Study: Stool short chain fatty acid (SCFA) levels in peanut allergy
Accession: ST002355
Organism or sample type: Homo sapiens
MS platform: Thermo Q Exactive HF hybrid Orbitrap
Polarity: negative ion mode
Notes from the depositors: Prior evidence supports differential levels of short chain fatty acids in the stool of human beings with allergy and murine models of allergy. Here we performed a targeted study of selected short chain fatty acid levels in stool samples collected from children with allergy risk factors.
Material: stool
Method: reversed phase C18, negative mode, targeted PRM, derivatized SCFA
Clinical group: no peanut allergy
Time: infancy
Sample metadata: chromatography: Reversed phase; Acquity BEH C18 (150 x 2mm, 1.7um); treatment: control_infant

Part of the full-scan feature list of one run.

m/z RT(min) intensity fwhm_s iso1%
456.1589 8.45 5.9e3 2 -
209.9210 8.45 5.6e3 17 -
215.0096 8.45 1.9e4 1 -
180.9229 8.45 1.2e4 19 -
238.0469 8.45 1.2e4 6 -
298.8877 8.45 6.0e3 18 -
256.9374 8.45 5.8e3 5 -
288.9149 8.45 5.0e3 2 -
355.8557 8.46 6.1e3 4 -
366.8881 8.46 5.8e3 5 -
317.8925 8.46 5.3e3 8 -
208.0725 8.47 7.1e3 23 -
218.9701 8.47 6.5e3 43 -
306.0735 8.47 2.7e4 3 18
436.0745 8.47 2.1e4 3 26
404.0637 8.47 9.4e3 3 -
482.0801 8.47 8.9e3 3 -
480.9987 8.47 6.4e3 2 -
433.9747 8.47 5.9e3 2 -
290.9495 8.47 5.0e3 15 -
491.0278 8.48 1.6e4 3 -
446.0305 8.48 1.1e4 3 -
418.0355 8.48 1.1e4 3 -
159.8931 8.48 6.2e3 16 -
399.9958 8.48 6.0e3 3 -
396.9901 8.48 1.6e4 4 -
398.9879 8.48 1.2e4 2 -
430.0574 8.48 1.2e4 3 -
384.1321 8.48 1.1e4 4 -
223.2013 8.48 1.1e4 3 -
380.0258 8.48 9.2e3 3 -
382.0237 8.48 8.8e3 2 -
358.0583 8.48 7.6e3 3 -
482.8779 8.48 6.1e3 22 -
272.9545 8.48 5.5e3 8 -
370.1162 8.48 5.5e3 2 -
435.9723 8.48 5.4e3 3 -
207.9184 8.48 5.4e3 6 -
308.9075 8.48 5.0e3 4 -
221.9027 8.48 8.5e3 58 -
347.1023 8.48 8.1e3 3 -
326.1882 8.48 6.8e3 4 -
400.0247 8.48 6.7e3 4 -
194.9880 8.48 5.8e3 12 -
234.0521 8.48 5.7e3 2 -
431.0826 8.48 5.4e3 2 -
173.1178 8.48 5.1e3 8 -
181.9314 8.49 1.5e4 61 -
301.0968 8.49 1.1e4 3 -
397.9985 8.49 8.7e3 3 -
302.1065 8.49 8.2e3 1 -
429.0276 8.49 5.9e3 2 -
470.9701 8.49 5.7e3 3 -
252.9164 8.49 2.8e4 62 -
420.9074 8.49 1.4e4 60 -
199.8989 8.49 8.9e3 2 -
333.8955 8.49 6.4e3 27 -
215.0097 8.50 1.8e4 1 -
373.1562 8.50 8.7e3 3 -
475.8604 8.50 5.1e3 9 -
406.0301 8.51 8.9e3 3 -
443.1167 8.51 9.7e3 2 -
308.1389 8.51 9.6e3 3 -
199.8980 8.51 6.2e3 7 -
400.9098 8.51 6.1e3 13 -
235.8612 8.52 1.3e4 8 -
421.1348 8.52 1.1e4 3 -
174.9140 8.52 2.2e4 8 -
431.1326 8.52 1.7e4 3 -
180.9291 8.52 1.1e4 13 -
430.1122 8.52 7.0e3 3 -
404.0324 8.52 1.2e4 3 -
294.1100 8.52 7.5e3 3 -
364.8783 8.52 5.2e3 7 -
181.0169 8.54 9.5e3 2 -
164.0459 8.54 6.7e3 58 -
184.9498 8.54 6.2e3 6 -
207.9758 8.54 5.5e3 9 -
154.9897 8.55 1.0e4 59 -
222.9835 8.55 5.2e3 42 -
379.8213 8.56 5.2e3 2 -
308.9074 8.56 5.1e3 9 -
174.9965 8.56 2.3e4 5 -
397.1192 8.56 1.4e4 4 -
235.9903 8.56 1.2e4 12 -
181.0159 8.56 1.0e4 6 -
207.9185 8.56 6.5e3 4 -
420.8601 8.56 5.2e3 15 -
344.9795 8.57 5.6e3 22 -
190.9468 8.57 1.7e4 24 -
199.8991 8.57 7.6e3 7 -
183.9126 8.57 6.0e3 5 -
207.9841 8.57 5.3e3 25 -
256.9208 8.57 5.0e3 8 -
307.8564 8.58 1.3e4 47 -
213.1130 8.58 7.9e3 6 -
366.8879 8.58 5.3e3 6 -
323.9386 8.58 5.1e3 8 -
214.8919 8.59 7.9e3 57 -
261.8926 8.59 6.3e3 23 -
